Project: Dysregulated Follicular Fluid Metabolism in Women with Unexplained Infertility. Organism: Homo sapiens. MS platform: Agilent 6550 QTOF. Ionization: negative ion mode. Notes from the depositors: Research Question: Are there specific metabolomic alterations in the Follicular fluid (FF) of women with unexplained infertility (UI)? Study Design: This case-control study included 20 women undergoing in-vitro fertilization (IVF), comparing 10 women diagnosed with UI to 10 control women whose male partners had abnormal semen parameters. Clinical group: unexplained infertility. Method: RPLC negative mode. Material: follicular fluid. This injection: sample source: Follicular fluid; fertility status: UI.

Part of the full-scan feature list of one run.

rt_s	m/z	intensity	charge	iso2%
253	318.996	8.3e2	-	-
253	334.998	8.1e2	-	-
253	346.997	7.1e2	-	-
253	339.004	5.7e2	-	-
253	331.919	5.3e2	-	-
253	423.008	5.2e2	-	-
253	252.942	4.1e2	-	-
253	761.226	3.9e2	-	-
254	261.136	1.4e3	-	-
254	205.838	1.0e3	-	-
254	280.989	8.2e2	-	-
254	172.957	7.6e2	-	-
254	165.836	7.4e2	-	-
254	394.996	5.8e2	-	-
254	290.994	5.2e2	-	-
254	377.085	4.2e2	-	-
254	143.066	4.0e2	-	-
254	364.095	4.0e2	-	-
254	207.004	3.1e2	-	-
255	282.988	9.3e2	-	-
255	210.898	6.9e2	-	-
255	362.997	5.4e2	-	-
255	370.996	5.2e2	-	-
255	148.889	4.6e2	-	-
255	396.121	4.4e2	-	-
255	214.915	2.7e2	-	-
256	214.993	6.9e2	-	-
256	281.063	6.0e2	-	-
256	439.001	4.9e2	-	-
256	363.005	4.7e2	-	-
256	208.843	3.3e2	-	-
256	181.837	3.0e2	-	-
257	228.990	9.9e2	-	-
257	248.993	9.3e2	-	-
257	122.893	9.1e2	-	-
257	218.989	6.9e2	-	-
257	202.993	6.5e2	-	-
257	226.995	6.4e2	-	-
257	236.991	5.9e2	-	-
257	222.843	5.8e2	-	-
257	210.997	4.5e2	-	-
257	228.858	4.3e2	-	-
257	258.817	4.3e2	-	-
257	457.009	4.2e2	-	-
257	220.928	4.1e2	-	-
257	261.812	4.0e2	-	-
258	213.122	1.5e3	-	-
258	263.119	1.1e3	-	-
258	356.990	8.3e2	-	-
258	154.947	7.2e2	-	-
258	390.993	6.5e2	-	-
258	432.992	6.0e2	-	-
258	455.008	4.9e2	-	-
258	221.082	4.6e2	-	-
258	164.995	4.2e2	-	-
259	258.920	1.5e3	-	-
259	401.010	4.7e2	-	-
259	384.157	3.3e2	-	-
259	225.111	2.7e2	-	-
260	173.840	7.2e2	-	-
260	302.993	6.3e2	-	-
260	130.991	5.7e2	-	-
260	262.992	5.7e2	-	-
260	403.000	5.6e2	-	-
260	569.132	5.2e2	-	-
260	443.002	4.7e2	-	-
260	256.824	4.5e2	-	-
260	429.194	3.8e2	-	-
260	364.097	3.5e2	-	-
260	470.996	3.2e2	-	-
261	141.868	9.9e2	-	-
261	358.992	7.8e2	-	-
261	234.931	7.4e2	-	-
261	212.996	7.3e2	-	-
261	264.780	5.3e2	-	-
261	310.994	4.8e2	-	-
261	142.993	4.7e2	-	-
263	306.991	8.3e2	-	-
263	314.988	7.2e2	-	-
263	276.992	7.1e2	-	-
263	175.839	6.4e2	-	-
263	185.114	5.7e2	-	-
263	387.003	5.6e2	-	-
263	152.996	5.4e2	-	-
263	388.994	5.1e2	-	-
263	258.992	4.9e2	-	-
263	218.931	4.3e2	-	-
263	252.943	4.1e2	-	-
264	299.015	7.3e2	-	-
264	127.869	6.1e2	-	-
264	247.000	5.3e2	-	-
264	176.996	5.1e2	-	-
264	178.051	5.0e2	-	-
264	210.931	4.0e2	-	-
264	493.011	3.2e2	-	-
264	272.905	2.9e2	-	-
265	227.127	1.0e3	-	-
265	286.994	8.7e2	-	-
265	354.993	8.6e2	-	-
265	192.889	6.3e2	-	-
265	382.996	6.3e2	-	-
265	312.994	5.8e2	-	-
265	200.997	5.0e2	-	-
265	481.002	4.2e2	-	-
265	314.917	3.3e2	-	-
265	189.868	3.3e2	-	-
266	300.994	1.1e3	-	-
266	331.175	1.1e3	-	-
266	312.882	9.4e2	-	-
266	220.846	8.7e2	-	-
266	372.999	8.3e2	-	-
266	145.061	8.1e2	-	-
266	228.862	7.2e2	-	-
266	214.995	7.0e2	-	-
266	143.865	6.0e2	-	-
266	362.142	4.6e2	-	-
266	268.798	4.6e2	-	-
266	170.945	4.3e2	-	-
266	263.852	4.2e2	-	-
266	176.027	4.1e2	-	-
266	431.197	3.7e2	-	-
266	281.139	3.6e2	-	-
267	150.860	1.2e3	-	-
267	375.017	9.6e2	-	-
267	346.989	6.5e2	-	-
267	305.045	3.8e2	-	-
267	195.136	2.3e2	-	-
268	187.132	3.3e3	1	-
268	445.204	1.3e3	-	-
268	318.991	6.9e2	-	-
268	426.980	6.0e2	-	-
268	238.992	5.3e2	-	-
268	281.059	4.6e2	-	-
268	243.032	3.9e2	-	-
268	476.150	3.7e2	-	-
268	429.211	3.7e2	-	-
268	413.173	2.9e2	-	-
271	269.138	1.7e3	-	-
271	222.846	6.8e2	-	-
271	384.993	5.3e2	-	-
271	317.114	5.0e2	-	-
271	389.135	4.8e2	-	-
271	202.990	4.4e2	-	-
272	228.160	4.6e2	-	-
272	453.013	4.6e2	-	-
272	297.046	4.1e2	-	-
272	249.112	3.8e2	-	-
272	453.177	3.2e2	-	-
273	355.046	9.5e2	-	-
273	623.198	9.5e2	-	-
273	429.195	5.2e2	-	-
273	445.033	2.6e2	-	-
275	411.004	1.6e3	1	-
275	338.989	8.6e2	-	-
275	379.001	7.9e2	-	-
275	339.007	7.2e2	-	-
275	239.085	5.4e2	-	-
275	202.829	4.7e2	-	-
275	501.010	4.1e2	-	-
275	185.002	3.8e2	-	-
275	341.068	3.8e2	-	-
276	390.995	8.6e2	-	-
276	130.922	6.1e2	-	-
276	266.015	5.9e2	-	-
276	434.998	5.7e2	-	-
276	168.990	5.4e2	-	-
276	426.184	5.3e2	-	-
276	234.992	4.6e2	-	-
276	140.992	4.1e2	-	-
276	446.211	3.4e2	-	-
278	309.165	1.1e3	-	-
278	262.993	7.4e2	-	-
278	396.998	7.3e2	-	-
278	427.190	7.2e2	-	-
278	477.016	6.7e2	-	-
278	443.001	6.5e2	-	-
278	332.915	4.9e2	-	-
278	370.125	3.7e2	-	-
278	171.019	3.5e2	-	-
279	292.985	1.2e3	-	-
279	170.987	1.2e3	-	-
279	375.029	1.2e3	-	-
279	326.990	9.2e2	-	-
279	215.031	8.8e2	-	-
279	399.004	7.2e2	-	-
279	405.004	6.7e2	-	-
279	270.984	6.3e2	-	-
279	217.027	6.3e2	-	-
279	209.833	5.8e2	-	-
279	407.204	5.7e2	-	-
279	451.003	5.6e2	-	-
279	469.014	5.4e2	-	-
279	261.813	4.0e2	-	-
279	443.191	3.5e2	-	-
280	191.017	7.3e2	-	-
280	437.012	6.7e2	-	-
280	370.998	6.2e2	-	-
280	256.117	5.1e2	-	-
280	210.933	4.8e2	-	-
280	599.144	4.6e2	-	-
280	487.011	4.5e2	-	-
280	188.992	4.0e2	-	-
280	208.844	4.0e2	-	-
281	269.077	1.4e3	-	-
281	205.838	1.2e3	-	-
281	322.991	1.1e3	-	-
281	332.995	9.5e2	-	-
281	427.197	9.3e2	-	-
281	314.988	9.1e2	-	-
281	268.990	8.7e2	-	-
281	251.092	8.5e2	-	-
281	388.995	5.6e2	-	-
281	499.001	4.7e2	-	-
281	519.013	4.1e2	-	-
282	141.889	1.1e3	-	-
282	408.992	9.1e2	-	-
282	599.221	6.9e2	-	-
282	260.787	6.6e2	-	-
282	112.905	6.4e2	-	-
282	355.169	6.3e2	-	-
282	226.993	6.3e2	-	-
282	290.984	5.8e2	-	-
282	549.200	4.2e2	-	-
282	268.009	4.2e2	-	-
282	173.002	4.1e2	-	-
282	459.001	3.7e2	-	-
282	265.848	3.4e2	-	-
283	255.112	1.7e3	-	-
283	330.983	1.3e3	-	-
283	228.988	1.1e3	-	-
283	431.225	9.5e2	-	-
283	341.000	9.1e2	-	-
283	188.109	8.2e2	-	-
283	308.994	7.7e2	-	-
283	385.005	7.1e2	-	-
283	183.137	7.1e2	-	-
283	291.007	7.0e2	-	-
283	449.000	7.0e2	-	-
283	429.202	6.5e2	-	-
283	440.993	6.3e2	-	-
283	256.989	6.2e2	-	-
285	339.165	1.2e3	-	-
285	358.995	1.1e3	-	-
285	411.000	1.0e3	-	-
285	272.996	1.0e3	-	-
285	543.276	9.9e2	-	-
285	337.141	8.5e2	-	-
285	328.995	8.5e2	-	-
285	320.991	8.1e2	-	-
285	221.117	6.2e2	-	-
285	198.998	5.7e2	-	-
285	283.157	4.9e2	-	-
285	297.042	4.2e2	-	-
285	116.034	3.7e2	-	-
287	157.862	1.4e3	-	-
287	360.238	1.2e3	-	-
287	423.005	8.7e2	-	-
287	629.153	8.3e2	-	-
287	323.011	7.7e2	-	-
287	381.137	7.5e2	-	-
287	232.926	7.4e2	-	-
287	354.998	7.2e2	-	-
287	303.049	6.8e2	-	-
287	164.998	6.6e2	-	-
287	152.996	5.9e2	-	-
287	455.191	3.4e2	-	-
290	155.865	3.0e3	-	-
290	198.953	2.0e3	-	-
290	346.995	1.2e3	-	-
290	300.999	9.3e2	-	-
290	400.999	8.2e2	-	-
290	392.997	8.0e2	-	-
290	283.001	7.8e2	-	-
290	431.003	7.6e2	-	-
290	299.013	7.5e2	-	-
290	234.931	7.0e2	-	-
290	419.004	6.6e2	-	-
290	312.878	6.2e2	-	-
290	221.152	5.9e2	-	-
290	268.799	5.9e2	-	-
290	403.206	5.3e2	-	-
290	359.121	4.7e2	-	-
290	279.123	4.7e2	-	-
290	259.021	4.2e2	-	-
290	403.146	3.7e2	-	-
291	244.984	8.8e2	-	-
291	160.915	8.8e2	-	-
291	154.992	8.7e2	-	-
291	246.092	7.2e2	-	-
291	431.180	7.1e2	-	-
291	455.001	7.1e2	-	-
291	426.994	6.2e2	-	-
291	447.006	6.2e2	-	-
291	271.018	5.8e2	-	-
291	168.948	5.6e2	-	-
291	257.002	5.5e2	-	-
291	266.010	5.4e2	-	-
291	332.916	4.8e2	-	-
291	142.993	4.4e2	-	-
291	168.024	4.3e2	-	-
291	201.148	4.3e2	-	-
291	186.056	3.4e2	-	-
292	401.196	1.4e3	-	-
292	264.994	1.1e3	-	-
292	205.836	8.8e2	-	-
292	190.994	7.9e2	-	-
292	208.902	5.4e2	-	-
292	256.823	5.4e2	-	-
292	207.102	5.4e2	-	-
292	257.925	3.1e2	-	-
293	316.988	1.1e3	-	-
293	159.849	8.6e2	-	-
293	217.849	7.4e2	-	-
293	262.782	7.1e2	-	-
293	131.889	6.6e2	-	-
293	461.008	6.1e2	-	-
293	189.867	5.7e2	-	-
293	463.010	5.4e2	-	-
294	223.845	2.7e3	1	31
294	441.111	2.4e3	-	-
294	207.835	1.2e3	-	-
294	433.204	1.1e3	-	-
294	306.997	1.1e3	-	-
294	284.995	8.3e2	-	-
294	408.989	8.2e2	-	-
294	375.028	8.0e2	-	-
294	439.011	5.8e2	-	-
294	220.938	4.0e2	-	-
294	199.953	3.8e2	-	-
295	525.268	1.4e3	1	-
295	220.146	1.3e3	-	-
295	278.989	1.0e3	-	-
295	384.996	9.1e2	-	-
295	276.991	8.8e2	-	-
295	394.990	7.7e2	-	-
295	406.993	7.6e2	-	-
295	125.872	7.3e2	-	-
295	431.177	7.2e2	-	-
295	310.002	6.8e2	-	-
295	245.049	6.2e2	-	-
295	477.234	6.2e2	-	-
295	181.837	5.0e2	-	-
295	268.005	4.9e2	-	-
295	270.796	4.9e2	-	-
295	258.822	4.8e2	-	-
295	263.849	4.6e2	-	-
297	296.991	8.7e2	-	-
297	360.999	8.5e2	-	-
297	236.991	8.1e2	-	-
297	294.177	7.9e2	-	-
297	242.071	7.9e2	-	-
297	423.165	5.5e2	-	-
297	444.116	3.5e2	-	-
299	330.985	1.4e3	-	-
299	318.992	1.1e3	-	-
299	306.992	9.5e2	-	-
299	446.991	6.9e2	-	-
299	451.001	6.5e2	-	-
299	479.008	6.0e2	-	-
299	206.996	5.6e2	-	-
299	493.006	5.4e2	-	-
299	411.199	5.2e2	-	-
299	212.996	4.9e2	-	-
301	481.240	1.7e3	1	-
301	236.104	1.5e3	-	-
301	266.989	1.4e3	-	-
301	240.992	1.1e3	-	-
301	383.001	8.3e2	-	-
301	238.993	6.8e2	-	-
301	314.880	5.8e2	-	-
301	126.903	5.3e2	-	-
301	200.996	5.3e2	-	-
301	465.013	5.3e2	-	-
301	234.991	5.1e2	-	-
302	257.174	1.8e3	-	-
302	320.070	8.2e2	-	-
302	329.004	6.9e2	-	-
302	271.153	6.1e2	-	-
302	176.996	6.0e2	-	-
302	445.189	6.0e2	-	-
302	195.138	5.6e2	-	-
302	503.011	4.7e2	-	-
303	184.876	1.6e3	-	-
303	280.983	1.3e3	-	-
303	216.989	1.2e3	-	-
303	352.085	1.2e3	-	-
303	348.988	1.1e3	-	-
303	372.996	1.1e3	-	-
303	443.112	1.1e3	-	-
303	281.001	1.1e3	-	-
303	313.116	1.0e3	-	-
303	400.994	8.7e2	-	-
303	192.886	8.7e2	-	-
303	387.005	7.5e2	-	-
303	370.997	6.8e2	-	-
303	457.014	6.3e2	-	-
303	289.117	5.5e2	-	-
303	201.834	4.9e2	-	-
303	176.924	4.9e2	-	-
303	561.203	4.8e2	-	-
